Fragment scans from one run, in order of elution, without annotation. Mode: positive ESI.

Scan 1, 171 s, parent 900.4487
245.096 ... 13, 358.180 ... 7, 468.283 ... 9, 532.280 ... 27, 533.282 ... 8, 613.266 ... 8, 726.348 ... 12, 836.452 ... 14, 837.454 ... 6, 900.450 ... 100

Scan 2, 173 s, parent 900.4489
230.113 ... 7, 245.098 ... 13, 358.181 ... 9, 468.280 ... 12, 532.283 ... 29, 533.283 ... 9, 613.264 ... 9, 726.348 ... 15, 836.455 ... 17, 900.450 ... 100

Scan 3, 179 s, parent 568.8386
70.067 ... 6, 129.103 ... 6, 133.061 ... 6, 213.088 ... 13, 226.120 ... 18, 230.115 ... 100, 231.118 ... 12, 339.203 ... 12, 468.245 ... 23, 469.248 ... 6

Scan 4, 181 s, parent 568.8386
70.067 ... 10, 133.061 ... 8, 186.125 ... 12, 213.088 ... 14, 226.120 ... 20, 230.115 ... 100, 231.118 ... 13, 284.126 ... 10, 339.203 ... 13, 468.245 ... 20

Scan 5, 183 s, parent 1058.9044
86.098 ... 44, 186.124 ... 53, 201.125 ... 47, 214.118 ... 40, 233.149 ... 39, 326.209 ... 52, 439.294 ... 51, 610.323 ... 43, 659.342 ... 100, 660.337 ... 40

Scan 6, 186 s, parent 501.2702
136.077 ... 56, 155.083 ... 37, 169.135 ... 39, 181.098 ... 23, 197.129 ... 24, 215.140 ... 100, 229.156 ... 24, 230.115 ... 39, 272.162 ... 28, 292.131 ... 36

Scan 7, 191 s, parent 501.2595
70.067 ... 20, 133.062 ... 11, 155.082 ... 23, 183.151 ... 16, 213.088 ... 20, 230.115 ... 100, 231.117 ... 12, 252.135 ... 10, 337.226 ... 24, 365.218 ... 14

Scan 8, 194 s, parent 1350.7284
215.139 ... 15, 229.156 ... 90, 302.153 ... 13, 341.182 ... 14, 385.246 ... 13, 530.298 ... 100, 531.301 ... 23, 550.291 ... 15, 607.307 ... 13, 821.443 ... 12

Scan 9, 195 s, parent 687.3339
70.067 ... 7, 167.083 ... 7, 212.104 ... 18, 217.083 ... 22, 229.156 ... 100, 230.159 ... 13, 288.120 ... 9, 440.251 ... 23, 534.220 ... 16, 647.305 ... 7

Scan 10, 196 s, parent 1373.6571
212.104 ... 19, 229.155 ... 42, 440.251 ... 100, 441.251 ... 24, 534.219 ... 22, 821.331 ... 22, 916.402 ... 25, 934.416 ... 98, 935.418 ... 48, 1373.656 ... 84

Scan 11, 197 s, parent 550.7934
136.077 ... 22, 155.083 ... 12, 183.150 ... 16, 213.089 ... 13, 217.134 ... 13, 230.115 ... 100, 235.145 ... 16, 326.210 ... 20, 337.224 ... 30, 365.219 ... 27

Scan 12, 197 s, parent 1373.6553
212.102 ... 19, 229.154 ... 53, 440.252 ... 83, 441.250 ... 24, 534.220 ... 21, 821.339 ... 22, 906.416 ... 23, 934.415 ... 100, 935.418 ... 37, 1373.651 ... 75

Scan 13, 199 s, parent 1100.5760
230.114 ... 20, 337.223 ... 22, 365.219 ... 60, 594.325 ... 100, 595.321 ... 57, 838.446 ... 31, 839.436 ... 25, 871.471 ... 21, 872.476 ... 16, 1100.575 ... 73

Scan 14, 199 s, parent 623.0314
183.150 ... 29, 211.145 ... 34, 300.193 ... 36, 393.970 ... 17, 455.988 ... 15, 475.994 ... 20, 477.988 ... 32, 540.006 ... 78, 558.017 ... 26, 623.032 ... 100

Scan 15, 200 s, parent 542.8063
70.067 ... 9, 169.134 ... 15, 197.130 ... 26, 230.115 ... 24, 263.140 ... 93, 264.143 ... 15, 296.198 ... 26, 331.162 ... 14, 360.192 ... 100, 361.196 ... 22

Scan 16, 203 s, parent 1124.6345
344.183 ... 11, 583.324 ... 39, 584.327 ... 13, 781.460 ... 50, 782.463 ... 22, 827.430 ... 11, 926.498 ... 100, 927.501 ... 52, 928.504 ... 14, 1124.635 ... 64

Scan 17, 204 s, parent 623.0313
393.971 ... 14, 413.977 ... 12, 415.974 ... 10, 455.987 ... 16, 475.994 ... 19, 477.990 ... 28, 540.006 ... 83, 541.008 ... 11, 558.016 ... 25, 623.033 ... 100

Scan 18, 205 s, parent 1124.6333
455.267 ... 14, 583.324 ... 49, 584.326 ... 17, 781.462 ... 44, 782.463 ... 22, 827.428 ... 18, 926.497 ... 100, 927.501 ... 52, 928.501 ... 15, 1124.632 ... 52

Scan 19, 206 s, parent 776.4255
230.115 ... 14, 245.114 ... 100, 246.117 ... 11, 296.197 ... 10, 331.162 ... 11, 583.324 ... 30, 584.327 ... 11, 626.352 ... 10, 707.408 ... 12, 725.419 ... 30

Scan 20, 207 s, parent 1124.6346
455.266 ... 22, 583.325 ... 55, 584.322 ... 15, 781.460 ... 56, 782.463 ... 23, 827.429 ... 15, 926.500 ... 100, 927.497 ... 56, 928.497 ... 16, 1124.636 ... 66

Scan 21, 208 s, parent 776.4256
230.114 ... 18, 245.114 ... 100, 246.117 ... 13, 296.198 ... 15, 331.162 ... 13, 583.324 ... 34, 584.328 ... 13, 626.352 ... 11, 707.409 ... 12, 725.417 ... 24

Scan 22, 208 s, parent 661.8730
229.155 ... 8, 245.114 ... 100, 246.117 ... 10, 298.177 ... 9, 342.182 ... 9, 397.246 ... 16, 455.267 ... 12, 496.314 ... 22, 583.326 ... 23, 584.325 ... 8

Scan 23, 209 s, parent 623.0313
393.971 ... 15, 413.978 ... 9, 415.974 ... 12, 455.987 ... 16, 475.993 ... 17, 477.988 ... 27, 540.006 ... 80, 541.009 ... 11, 558.019 ... 27, 623.032 ... 100

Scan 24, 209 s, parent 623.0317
393.971 ... 15, 413.978 ... 12, 415.975 ... 12, 455.987 ... 13, 475.993 ... 20, 477.988 ... 30, 540.006 ... 80, 541.009 ... 9, 558.016 ... 26, 623.031 ... 100

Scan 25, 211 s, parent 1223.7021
455.265 ... 15, 583.323 ... 47, 584.328 ... 16, 752.469 ... 17, 880.530 ... 63, 881.533 ... 27, 926.498 ... 100, 927.501 ... 48, 928.505 ... 16, 1223.703 ... 63

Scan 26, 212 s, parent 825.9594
227.104 ... 26, 230.115 ... 16, 331.162 ... 17, 344.182 ... 100, 345.185 ... 19, 583.324 ... 43, 626.351 ... 19, 707.409 ... 26, 725.419 ... 57, 726.423 ... 24

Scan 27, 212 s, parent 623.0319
393.970 ... 16, 413.978 ... 9, 415.974 ... 10, 455.988 ... 15, 475.994 ... 16, 477.990 ... 31, 540.007 ... 77, 541.007 ... 9, 558.016 ... 29, 623.032 ... 100

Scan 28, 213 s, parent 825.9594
227.104 ... 26, 230.115 ... 18, 296.198 ... 17, 344.183 ... 100, 345.186 ... 19, 583.324 ... 43, 626.351 ... 17, 707.410 ... 22, 725.420 ... 50, 726.423 ... 22

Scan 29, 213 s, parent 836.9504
227.104 ... 29, 230.114 ... 60, 296.198 ... 20, 331.163 ... 48, 344.183 ... 100, 345.186 ... 20, 583.324 ... 25, 626.353 ... 16, 707.410 ... 16, 725.418 ... 38

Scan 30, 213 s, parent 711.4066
199.109 ... 20, 227.104 ... 39, 229.120 ... 12, 298.177 ... 13, 344.183 ... 100, 345.186 ... 18, 397.246 ... 22, 455.266 ... 12, 496.314 ... 28, 583.325 ... 33

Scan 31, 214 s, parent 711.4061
199.109 ... 23, 227.104 ... 44, 229.119 ... 13, 298.177 ... 17, 344.183 ... 100, 345.185 ... 17, 397.245 ... 24, 455.266 ... 13, 496.313 ... 30, 583.323 ... 33

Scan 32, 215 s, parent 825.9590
227.104 ... 22, 230.116 ... 19, 344.182 ... 100, 345.185 ... 15, 455.266 ... 13, 583.325 ... 36, 584.326 ... 15, 707.407 ... 20, 725.420 ... 41, 726.418 ... 18

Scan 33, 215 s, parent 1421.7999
344.183 ... 11, 455.273 ... 10, 496.313 ... 16, 497.316 ... 9, 583.324 ... 19, 926.497 ... 100, 927.502 ... 43, 928.501 ... 18, 1078.645 ... 10, 1421.800 ... 49

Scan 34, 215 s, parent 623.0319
393.971 ... 17, 413.977 ... 12, 415.973 ... 8, 455.988 ... 14, 475.994 ... 21, 477.988 ... 30, 540.006 ... 78, 541.008 ... 9, 558.017 ... 30, 623.033 ... 100

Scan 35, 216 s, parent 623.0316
393.971 ... 15, 413.977 ... 12, 415.974 ... 12, 455.987 ... 17, 475.994 ... 14, 477.989 ... 34, 540.006 ... 80, 541.010 ... 10, 558.017 ... 29, 623.032 ... 100

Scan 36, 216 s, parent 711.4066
199.108 ... 15, 227.104 ... 40, 229.119 ... 16, 229.157 ... 13, 344.181 ... 100, 345.186 ... 25, 397.245 ... 16, 455.267 ... 13, 496.316 ... 26, 583.323 ... 26

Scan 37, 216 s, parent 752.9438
70.068 ... 3, 211.146 ... 3, 263.140 ... 31, 264.145 ... 5, 360.193 ... 100, 361.196 ... 24, 362.199 ... 4, 459.261 ... 4, 638.348 ... 4, 751.439 ... 8

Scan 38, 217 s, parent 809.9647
200.139 ... 5, 228.137 ... 5, 263.140 ... 31, 264.141 ... 8, 344.187 ... 6, 360.193 ... 100, 361.196 ... 23, 409.244 ... 5, 459.261 ... 7, 638.348 ... 5

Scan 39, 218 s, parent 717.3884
169.134 ... 22, 245.114 ... 100, 310.139 ... 18, 381.214 ... 28, 409.210 ... 59, 480.281 ... 15, 508.276 ... 50, 583.324 ... 61, 584.327 ... 19, 607.344 ... 19

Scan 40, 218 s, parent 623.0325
393.971 ... 16, 413.977 ... 8, 415.973 ... 11, 455.989 ... 13, 475.993 ... 16, 477.989 ... 26, 540.006 ... 77, 541.008 ... 8, 558.016 ... 23, 623.032 ... 100

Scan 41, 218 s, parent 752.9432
126.056 ... 4, 229.153 ... 6, 263.140 ... 29, 264.145 ... 3, 308.201 ... 4, 360.193 ... 100, 361.195 ... 18, 409.242 ... 4, 638.348 ... 4, 751.434 ... 8

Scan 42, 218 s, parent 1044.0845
245.114 ... 100, 246.119 ... 11, 344.182 ... 12, 455.266 ... 11, 583.323 ... 34, 584.326 ... 12, 827.426 ... 34, 828.435 ... 16, 926.502 ... 7, 1032.609 ... 12

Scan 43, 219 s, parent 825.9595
227.104 ... 43, 229.156 ... 23, 230.116 ... 23, 296.198 ... 23, 344.183 ... 100, 583.324 ... 39, 626.350 ... 17, 707.405 ... 18, 725.416 ... 43, 726.425 ... 26

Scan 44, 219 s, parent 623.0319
393.972 ... 17, 413.977 ... 10, 415.972 ... 10, 455.989 ... 12, 475.995 ... 17, 477.990 ... 31, 540.006 ... 82, 541.008 ... 11, 558.017 ... 27, 623.032 ... 100

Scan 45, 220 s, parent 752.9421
211.146 ... 9, 229.155 ... 14, 230.117 ... 5, 263.141 ... 32, 360.194 ... 100, 361.196 ... 29, 583.314 ... 5, 638.351 ... 5, 650.393 ... 5, 751.435 ... 5

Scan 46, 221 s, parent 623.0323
393.972 ... 12, 413.977 ... 13, 415.972 ... 12, 455.988 ... 15, 475.995 ... 17, 477.990 ... 31, 540.007 ... 80, 541.007 ... 9, 558.017 ... 23, 623.032 ... 100

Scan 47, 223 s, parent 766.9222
227.104 ... 30, 344.183 ... 95, 381.214 ... 40, 409.209 ... 94, 480.283 ... 28, 508.277 ... 100, 509.280 ... 28, 583.324 ... 82, 584.327 ... 26, 607.345 ... 35

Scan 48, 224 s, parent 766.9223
169.135 ... 28, 227.104 ... 29, 310.141 ... 24, 344.183 ... 87, 381.215 ... 36, 409.208 ... 100, 508.277 ... 84, 583.325 ... 71, 584.327 ... 23, 607.347 ... 26

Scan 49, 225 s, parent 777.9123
169.135 ... 37, 310.139 ... 43, 344.182 ... 54, 381.214 ... 53, 409.208 ... 94, 410.212 ... 29, 508.278 ... 100, 509.280 ... 30, 583.329 ... 38, 607.345 ... 48

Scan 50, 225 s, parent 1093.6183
227.104 ... 14, 344.183 ... 100, 345.185 ... 17, 472.238 ... 9, 583.323 ... 19, 584.326 ... 6, 585.328 ... 7, 638.354 ... 7, 926.494 ... 37, 927.500 ... 23

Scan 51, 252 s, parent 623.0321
393.970 ... 19, 413.977 ... 13, 415.973 ... 10, 455.988 ... 18, 475.993 ... 21, 477.989 ... 32, 540.006 ... 83, 541.008 ... 10, 558.016 ... 26, 623.032 ... 100

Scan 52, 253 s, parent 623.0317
331.954 ... 11, 393.971 ... 21, 413.978 ... 11, 415.973 ... 12, 455.988 ... 20, 475.994 ... 20, 477.990 ... 36, 540.006 ... 96, 558.017 ... 31, 623.032 ... 100

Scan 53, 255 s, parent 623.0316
393.970 ... 18, 413.979 ... 13, 415.971 ... 12, 455.987 ... 15, 475.992 ... 21, 477.990 ... 33, 540.006 ... 96, 541.007 ... 11, 558.017 ... 29, 623.032 ... 100

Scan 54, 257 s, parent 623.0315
331.955 ... 11, 393.971 ... 17, 413.977 ... 12, 415.972 ... 10, 455.988 ... 14, 475.994 ... 19, 477.990 ... 33, 540.006 ... 80, 558.017 ... 28, 623.032 ... 100

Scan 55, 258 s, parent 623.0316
393.971 ... 18, 413.978 ... 11, 415.973 ... 11, 455.988 ... 16, 475.994 ... 19, 477.990 ... 30, 540.006 ... 84, 541.008 ... 8, 558.017 ... 27, 623.031 ... 100

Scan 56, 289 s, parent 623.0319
393.971 ... 16, 413.977 ... 12, 415.972 ... 10, 455.988 ... 17, 475.994 ... 20, 477.989 ... 34, 540.006 ... 90, 541.009 ... 11, 558.017 ... 31, 623.032 ... 100

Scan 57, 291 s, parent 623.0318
393.971 ... 16, 413.977 ... 11, 415.975 ... 12, 455.986 ... 14, 475.994 ... 17, 477.989 ... 31, 540.006 ... 75, 541.008 ... 11, 558.017 ... 24, 623.032 ... 100

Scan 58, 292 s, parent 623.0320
331.954 ... 10, 393.971 ... 19, 415.972 ... 11, 455.989 ... 15, 475.994 ... 18, 477.990 ... 31, 540.007 ... 82, 541.008 ... 9, 558.017 ... 28, 623.033 ... 100

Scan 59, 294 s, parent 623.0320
393.972 ... 17, 413.977 ... 11, 415.973 ... 10, 455.989 ... 16, 475.993 ... 19, 477.988 ... 30, 540.007 ... 86, 541.008 ... 9, 558.017 ... 30, 623.032 ... 100

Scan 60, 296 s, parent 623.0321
331.954 ... 9, 393.971 ... 19, 413.978 ... 12, 415.973 ... 12, 455.989 ... 13, 475.994 ... 17, 477.990 ... 34, 540.007 ... 81, 558.016 ... 30, 623.032 ... 100

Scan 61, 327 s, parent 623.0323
393.972 ... 19, 413.978 ... 12, 415.974 ... 13, 455.987 ... 16, 475.995 ... 18, 477.990 ... 32, 540.005 ... 80, 541.007 ... 10, 558.017 ... 29, 623.033 ... 100

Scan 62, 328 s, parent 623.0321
393.970 ... 15, 413.977 ... 11, 415.972 ... 11, 455.988 ... 14, 475.994 ... 17, 477.989 ... 31, 540.007 ... 82, 541.009 ... 13, 558.017 ... 26, 623.032 ... 100

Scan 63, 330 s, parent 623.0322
331.956 ... 11, 393.970 ... 20, 413.978 ... 13, 415.974 ... 14, 455.988 ... 18, 475.994 ... 21, 477.989 ... 35, 540.007 ... 94, 558.017 ... 31, 623.032 ... 100

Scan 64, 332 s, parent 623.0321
393.969 ... 19, 413.979 ... 10, 415.973 ... 14, 455.987 ... 17, 475.995 ... 18, 477.989 ... 38, 540.006 ... 88, 541.009 ... 11, 558.019 ... 30, 623.032 ... 100

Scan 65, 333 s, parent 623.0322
393.971 ... 16, 413.977 ... 11, 415.972 ... 13, 455.987 ... 17, 475.995 ... 18, 477.989 ... 32, 540.006 ... 91, 541.009 ... 9, 558.016 ... 29, 623.031 ... 100

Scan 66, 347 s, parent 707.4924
537.484 ... 11, 563.498 ... 5, 564.509 ... 4, 707.492 ... 100

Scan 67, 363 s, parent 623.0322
331.955 ... 11, 393.972 ... 16, 415.974 ... 13, 455.987 ... 16, 475.993 ... 20, 477.989 ... 33, 540.006 ... 86, 541.009 ... 13, 558.017 ... 26, 623.032 ... 100

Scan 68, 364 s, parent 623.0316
393.972 ... 20, 413.978 ... 12, 415.973 ... 11, 455.989 ... 17, 475.994 ... 18, 477.990 ... 32, 540.006 ... 86, 541.009 ... 12, 558.017 ... 25, 623.033 ... 100

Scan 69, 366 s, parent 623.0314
331.955 ... 12, 393.971 ... 22, 413.976 ... 12, 415.973 ... 10, 455.988 ... 18, 475.994 ... 21, 477.989 ... 31, 540.006 ... 92, 558.016 ... 30, 623.033 ... 100

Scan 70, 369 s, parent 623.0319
331.953 ... 9, 393.971 ... 17, 413.977 ... 10, 455.988 ... 17, 475.995 ... 17, 477.990 ... 34, 540.007 ... 85, 541.010 ... 11, 558.017 ... 30, 623.031 ... 100

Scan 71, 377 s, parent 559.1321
223.065 ... 25, 225.059 ... 17, 227.044 ... 11, 285.013 ... 13, 287.008 ... 17, 300.062 ... 13, 301.057 ... 14, 356.072 ... 16, 357.068 ... 27, 559.133 ... 100

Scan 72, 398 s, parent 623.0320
393.970 ... 18, 413.976 ... 13, 415.972 ... 12, 455.988 ... 14, 475.993 ... 18, 477.989 ... 34, 540.006 ... 88, 541.008 ... 10, 558.016 ... 27, 623.032 ... 100

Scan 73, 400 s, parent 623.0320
393.973 ... 16, 413.976 ... 12, 415.973 ... 10, 455.988 ... 15, 475.994 ... 18, 477.989 ... 34, 540.006 ... 90, 541.008 ... 9, 558.016 ... 29, 623.032 ... 100

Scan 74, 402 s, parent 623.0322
331.953 ... 10, 393.970 ... 18, 413.977 ... 11, 415.974 ... 10, 455.987 ... 18, 475.993 ... 18, 477.989 ... 31, 540.006 ... 87, 558.017 ... 27, 623.032 ... 100

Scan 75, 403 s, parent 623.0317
393.972 ... 19, 413.978 ... 13, 415.973 ... 10, 455.988 ... 16, 475.994 ... 18, 477.988 ... 35, 540.006 ... 86, 541.009 ... 11, 558.016 ... 29, 623.032 ... 100

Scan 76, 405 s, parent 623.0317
331.954 ... 9, 393.971 ... 17, 413.976 ... 11, 455.987 ... 15, 475.995 ... 17, 477.989 ... 30, 540.006 ... 79, 541.009 ... 9, 558.017 ... 24, 623.032 ... 100

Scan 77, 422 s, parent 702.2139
223.064 ... 44, 225.047 ... 24, 285.009 ... 47, 299.063 ... 70, 355.071 ... 100, 356.067 ... 36, 359.030 ... 47, 371.100 ... 24, 429.088 ... 18, 563.503 ... 29

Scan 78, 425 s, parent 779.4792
195.006 ... 12, 198.975 ... 40, 216.985 ... 9, 549.492 ... 10, 605.555 ... 5, 777.563 ... 5, 779.483 ... 100

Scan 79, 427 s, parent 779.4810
195.004 ... 17, 198.976 ... 61, 199.975 ... 5, 216.987 ... 6, 563.508 ... 6, 779.480 ... 100

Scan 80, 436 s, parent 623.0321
393.970 ... 17, 413.978 ... 15, 415.973 ... 13, 455.985 ... 14, 475.994 ... 15, 477.990 ... 34, 540.006 ... 85, 541.009 ... 11, 558.018 ... 29, 623.032 ... 100

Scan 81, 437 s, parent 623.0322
393.972 ... 14, 413.978 ... 11, 415.972 ... 11, 455.987 ... 16, 475.994 ... 17, 477.990 ... 33, 540.006 ... 85, 541.008 ... 11, 558.016 ... 26, 623.032 ... 100

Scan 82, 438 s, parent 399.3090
121.108 ... 5, 340.355 ... 12, 399.310 ... 100

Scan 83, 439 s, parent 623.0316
393.970 ... 17, 413.977 ... 12, 415.972 ... 13, 455.988 ... 17, 475.993 ... 20, 477.989 ... 36, 540.006 ... 91, 541.008 ... 13, 558.017 ... 31, 623.033 ... 100

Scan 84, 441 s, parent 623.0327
393.971 ... 18, 413.977 ... 10, 415.972 ... 10, 455.988 ... 15, 475.994 ... 16, 477.989 ... 32, 540.006 ... 76, 541.009 ... 9, 558.016 ... 27, 623.032 ... 100

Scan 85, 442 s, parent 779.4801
176.992 ... 8, 195.004 ... 25, 198.976 ... 48, 216.979 ... 5, 549.489 ... 13, 779.482 ... 100

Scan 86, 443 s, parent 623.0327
393.972 ... 13, 413.976 ... 9, 415.972 ... 10, 455.988 ... 12, 475.994 ... 15, 477.990 ... 28, 540.005 ... 82, 541.009 ... 9, 558.017 ... 26, 623.031 ... 100

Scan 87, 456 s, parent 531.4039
105.002 ... 100

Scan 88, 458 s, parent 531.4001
105.001 ... 100

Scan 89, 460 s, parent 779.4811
195.004 ... 6, 198.976 ... 51, 216.985 ... 7, 355.075 ... 5, 356.072 ... 6, 523.242 ... 6, 549.477 ... 5, 779.479 ... 100

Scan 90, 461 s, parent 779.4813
194.999 ... 4, 198.976 ... 44, 501.253 ... 5, 509.245 ... 4, 549.490 ... 6, 589.521 ... 5, 605.548 ... 4, 779.483 ... 100

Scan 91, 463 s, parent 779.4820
195.003 ... 12, 198.976 ... 50, 199.886 ... 4, 216.984 ... 12, 357.063 ... 5, 380.748 ... 5, 489.255 ... 4, 705.446 ... 5, 779.482 ... 100

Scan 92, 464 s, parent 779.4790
195.006 ... 5, 198.974 ... 62, 216.988 ... 8, 501.268 ... 5, 523.247 ... 5, 550.489 ... 5, 779.482 ... 100

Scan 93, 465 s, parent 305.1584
303.139 ... 12, 303.183 ... 5, 305.159 ... 100

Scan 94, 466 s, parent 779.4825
195.006 ... 8, 198.975 ... 50, 216.987 ... 8, 355.068 ... 6, 489.257 ... 5, 523.247 ... 5, 779.484 ... 100

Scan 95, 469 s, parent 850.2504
223.065 ... 14, 285.008 ... 18, 299.063 ... 36, 355.071 ... 100, 356.074 ... 34, 357.070 ... 20, 359.028 ... 27, 371.103 ... 23, 372.103 ... 14, 429.088 ... 17

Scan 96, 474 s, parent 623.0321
331.954 ... 11, 393.971 ... 12, 413.979 ... 15, 415.969 ... 8, 455.989 ... 18, 475.992 ... 20, 477.990 ... 29, 540.006 ... 74, 558.019 ... 27, 623.031 ... 100

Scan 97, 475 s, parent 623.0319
393.971 ... 22, 413.977 ... 15, 415.973 ... 14, 455.987 ... 19, 475.996 ... 20, 477.988 ... 40, 540.006 ... 85, 541.013 ... 12, 558.017 ... 30, 623.034 ... 100

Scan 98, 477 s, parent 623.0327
331.955 ... 13, 393.969 ... 16, 413.976 ... 12, 415.972 ... 13, 455.988 ... 16, 475.992 ... 25, 477.989 ... 35, 540.005 ... 87, 558.018 ... 35, 623.032 ... 100

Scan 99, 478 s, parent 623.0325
331.955 ... 14, 393.970 ... 25, 413.976 ... 11, 415.971 ... 13, 455.987 ... 22, 475.994 ... 14, 477.990 ... 32, 540.007 ... 77, 558.016 ... 23, 623.033 ... 100

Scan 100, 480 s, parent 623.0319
393.970 ... 18, 413.978 ... 11, 415.974 ... 10, 455.988 ... 19, 475.991 ... 15, 477.991 ... 29, 540.005 ... 76, 541.007 ... 12, 558.016 ... 22, 623.032 ... 100

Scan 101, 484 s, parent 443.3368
443.336 ... 100

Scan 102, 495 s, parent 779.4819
198.975 ... 52, 216.985 ... 10, 487.229 ... 5, 523.227 ... 8, 779.479 ... 100

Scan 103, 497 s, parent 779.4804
198.975 ... 30, 216.988 ... 4, 301.211 ... 4, 449.204 ... 4, 523.243 ... 5, 779.482 ... 100

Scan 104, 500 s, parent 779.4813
195.001 ... 6, 198.975 ... 51, 216.984 ... 10, 523.239 ... 5, 779.481 ... 100

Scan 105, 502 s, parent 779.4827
123.044 ... 5, 195.004 ... 6, 198.976 ... 56, 209.951 ... 7, 216.983 ... 5, 779.477 ... 100

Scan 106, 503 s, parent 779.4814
198.976 ... 53, 216.987 ... 11, 313.217 ... 6, 779.484 ... 100

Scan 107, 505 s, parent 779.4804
198.974 ... 38, 216.987 ... 7, 449.209 ... 5, 779.479 ... 100

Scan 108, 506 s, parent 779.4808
198.975 ... 67, 779.480 ... 100

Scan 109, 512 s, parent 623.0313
393.969 ... 19, 413.977 ... 10, 455.985 ... 28, 475.988 ... 11, 477.989 ... 35, 540.007 ... 79, 558.015 ... 21, 620.444 ... 10, 621.418 ... 9, 623.031 ... 100

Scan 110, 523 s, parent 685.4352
226.953 ... 1, 685.435 ... 100

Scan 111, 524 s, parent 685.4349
142.950 ... 1, 685.435 ... 100

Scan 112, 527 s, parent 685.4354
142.951 ... 2, 685.436 ... 100

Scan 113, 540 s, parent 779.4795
195.001 ... 4, 198.975 ... 47, 216.984 ... 8, 501.263 ... 8, 779.481 ... 100

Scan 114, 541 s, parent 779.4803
195.005 ... 7, 198.974 ... 50, 216.988 ... 7, 779.478 ... 100

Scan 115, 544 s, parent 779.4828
195.003 ... 3, 198.975 ... 46, 216.982 ... 4, 779.481 ... 100

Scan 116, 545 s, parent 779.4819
176.993 ... 4, 195.003 ... 3, 198.977 ... 56, 216.986 ... 6, 226.949 ... 2, 313.216 ... 3, 501.256 ... 4, 523.239 ... 4, 706.458 ... 3, 779.483 ... 100

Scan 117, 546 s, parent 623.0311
393.970 ... 11, 413.979 ... 10, 415.977 ... 13, 455.988 ... 12, 475.987 ... 11, 477.990 ... 42, 540.006 ... 77, 541.006 ... 8, 558.015 ... 17, 623.034 ... 100

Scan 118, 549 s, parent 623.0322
226.954 ... 9, 331.954 ... 10, 393.974 ... 8, 415.973 ... 11, 455.988 ... 11, 475.992 ... 16, 477.987 ... 24, 540.005 ... 66, 558.016 ... 27, 623.031 ... 100

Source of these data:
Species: Akkermansia muciniphila
MS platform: impact HD
Extract: methanol-water (4:1)
Study: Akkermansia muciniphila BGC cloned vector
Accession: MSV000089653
